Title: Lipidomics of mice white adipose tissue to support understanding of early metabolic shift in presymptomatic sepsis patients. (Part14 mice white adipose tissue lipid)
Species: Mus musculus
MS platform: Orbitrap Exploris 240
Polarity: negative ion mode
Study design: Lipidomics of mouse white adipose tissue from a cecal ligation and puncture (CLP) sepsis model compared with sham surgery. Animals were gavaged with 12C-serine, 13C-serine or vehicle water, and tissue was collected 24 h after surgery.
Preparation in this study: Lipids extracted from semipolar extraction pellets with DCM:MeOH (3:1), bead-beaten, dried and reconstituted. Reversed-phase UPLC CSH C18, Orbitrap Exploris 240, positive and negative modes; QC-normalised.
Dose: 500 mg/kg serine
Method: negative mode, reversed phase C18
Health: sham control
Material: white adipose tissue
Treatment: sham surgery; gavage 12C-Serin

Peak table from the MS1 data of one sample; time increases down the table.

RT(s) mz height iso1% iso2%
401 239.949 3.1e5 - -
401 878.215 1.1e5 - -
401 307.936 7.3e4 - -
402 421.226 9.4e4 - -
403 591.329 1.5e5 - -
403 547.322 1.0e5 29 -
403 255.770 6.2e4 - -
403 590.197 2.0e5 49 90
403 569.195 1.9e5 35 62
403 600.224 1.4e5 - -
403 624.205 6.9e4 35 70
404 544.194 1.1e5 - -
404 241.946 9.6e4 - -
404 248.849 6.2e4 - -
405 558.215 3.0e5 34 20
405 602.222 8.0e4 44 -
407 939.160 1.2e5 92 97
407 817.158 9.3e4 - -
408 818.158 9.4e4 72 41
408 877.523 8.8e4 - -
409 815.553 1.8e5 45 -
409 958.072 7.5e4 - -
409 952.051 9.6e4 86 103
409 933.126 8.1e4 68 67
409 962.079 6.3e4 93 76
410 883.539 6.5e4 31 -
410 799.140 5.9e4 - -
411 945.510 6.1e4 - -
412 1007.147 1.0e5 - -
413 738.507 4.6e5 50 11
413 850.560 3.3e5 53 23
414 576.200 6.1e4 - -
415 1028.049 1.3e5 84 107
415 1020.018 8.6e4 68 -
415 1009.139 8.1e4 86 71
415 586.229 6.5e4 26 52
415 578.197 6.3e4 38 35
417 1018.022 7.3e4 - -
424 850.624 1.2e5 46 18
425 912.595 6.4e4 53 -
425 212.911 8.9e4 - -
427 418.071 8.8e4 - -
429 834.528 3.5e5 54 18
433 203.074 6.8e4 - -
433 721.224 6.1e4 - -
433 916.146 1.7e5 93 50
433 710.193 1.2e5 42 57
433 894.096 1.1e5 66 -
433 919.095 9.2e4 71 96
433 911.063 8.6e4 34 32
433 859.197 8.0e4 61 62
433 909.065 7.3e4 45 -
433 964.077 6.6e4 51 48
433 212.911 6.4e4 - -
434 722.221 7.9e4 36 -
435 776.544 3.7e5 - -
435 920.171 7.6e4 77 93
435 948.069 5.8e4 - -
435 720.222 1.2e5 - -
436 232.764 7.8e4 - -
437 777.547 1.5e5 - -
440 885.549 1.9e5 44 16
443 892.465 6.5e4 - -
443 774.306 5.9e4 39 -
444 299.866 1.1e5 - -
444 830.495 8.5e4 49 -
444 446.102 6.9e4 - -
445 894.547 1.4e5 46 -
445 562.202 1.2e5 39 31
445 416.074 1.0e5 20 -
445 956.517 7.5e4 47 -
446 560.205 1.1e5 37 -
446 444.105 7.8e4 - -
446 303.939 2.1e5 - -
448 746.513 6.4e4 - -
450 696.278 1.0e5 44 104
453 209.834 2.2e5 - -
453 228.846 7.3e4 - -
453 473.851 5.8e4 - -
454 912.029 2.3e5 64 107
454 904.000 1.0e5 74 73
454 275.824 9.2e4 - -
454 341.913 8.2e4 - -
454 931.110 8.0e4 - -
454 244.895 7.0e4 - -
454 956.048 1.3e5 - -
454 201.802 1.1e5 - -
454 945.021 1.0e5 89 51
454 220.814 9.6e4 - -
454 836.188 8.7e4 - -
454 220.845 6.9e4 - -
455 958.053 4.0e5 72 98
455 749.581 2.1e5 - -
455 899.183 1.7e5 62 38
455 305.936 1.6e5 - -
455 920.081 1.2e5 - -
455 921.081 1.1e5 - -
455 339.916 8.7e4 - -
455 945.083 6.9e4 96 74
455 920.563 6.3e4 - -
455 351.941 6.2e4 - -
456 968.082 3.4e5 81 102
456 833.189 2.2e5 - -
456 817.156 1.7e5 - -
456 790.145 1.4e5 65 33
456 942.022 9.7e4 88 -
456 203.074 9.4e4 - -
456 892.171 9.1e4 - -
456 727.108 8.5e4 72 -
456 203.082 8.5e4 - -
456 929.072 7.3e4 - -
456 859.186 6.9e4 78 88
456 201.071 6.1e4 - -
456 852.575 4.7e5 55 20
456 952.050 3.0e5 81 92
456 835.187 1.8e5 - -
456 944.019 1.6e5 - -
456 930.112 1.3e5 - -
456 856.511 9.7e4 55 -
456 893.169 8.5e4 - -
456 946.157 6.4e4 - -
457 789.144 1.1e5 - -
457 964.077 1.0e5 - -
457 750.584 9.7e4 - -
457 963.075 8.1e4 - -
457 918.481 7.8e4 - -
458 834.189 1.7e5 - -
458 818.159 1.3e5 72 33
458 242.898 9.0e4 - -
458 659.354 8.3e4 - -
458 597.484 7.3e4 - -
458 346.881 5.9e4 - -
458 263.852 5.9e4 - -
458 229.921 3.4e5 - -
458 580.494 3.0e5 49 -
458 218.817 1.1e5 - -
458 570.466 8.3e4 53 42
458 550.798 7.4e4 - -
458 315.965 7.1e4 - -
458 894.165 6.6e4 - -
459 349.944 9.5e4 - -
459 273.827 9.5e4 - -
459 503.140 8.4e4 - -
459 806.195 8.4e4 - -
459 548.204 6.8e4 - -
460 810.528 2.1e5 49 -
460 803.196 2.5e5 71 49
460 346.018 1.2e5 - -
460 618.221 7.8e4 - -
460 318.937 6.9e4 - -
460 273.918 6.5e4 - -
460 505.137 6.2e4 - -
460 550.202 6.0e4 - -
460 222.842 5.8e4 - -
461 944.066 1.0e5 - -
461 891.089 7.7e4 - -
461 1136.481 7.5e4 - -
461 217.850 6.5e4 - -
461 949.501 5.9e4 - -
461 757.190 5.8e4 - -
462 884.053 4.7e5 63 54
462 229.874 2.6e5 - -
462 252.997 1.1e5 - -
462 901.120 7.0e4 - -
462 943.067 6.1e4 - -
462 871.183 4.5e5 82 -
462 882.055 4.2e5 71 -
462 493.242 2.9e5 35 -
462 713.146 1.9e5 67 42
462 854.522 1.7e5 41 -
462 271.921 1.5e5 - -
462 1130.462 1.2e5 62 -
462 231.871 1.1e5 - -
462 922.493 1.0e5 - -
462 916.539 9.6e4 54 -
462 594.123 8.6e4 - -
462 274.960 6.2e4 - -
462 456.132 5.9e4 - -
463 217.866 3.6e5 - -
463 793.168 3.4e5 73 108
463 1000.505 3.0e5 49 20
463 792.531 2.9e5 54 41
463 820.188 2.1e5 75 72
463 819.550 1.5e5 39 -
463 1068.493 1.4e5 52 -
463 829.193 1.4e5 53 50
463 886.522 1.2e5 75 -
463 227.894 1.0e5 - -
463 952.098 1.0e5 74 52
463 1006.523 1.0e5 - -
463 1016.479 9.4e4 65 55
463 916.165 8.4e4 59 78
463 254.957 8.2e4 - -
463 228.960 7.4e4 - -
463 310.905 7.4e4 - -
463 491.359 7.3e4 42 -
463 990.479 7.1e4 - -
463 878.215 6.5e4 - -
463 950.494 6.2e4 - -
463 281.950 6.0e4 - -
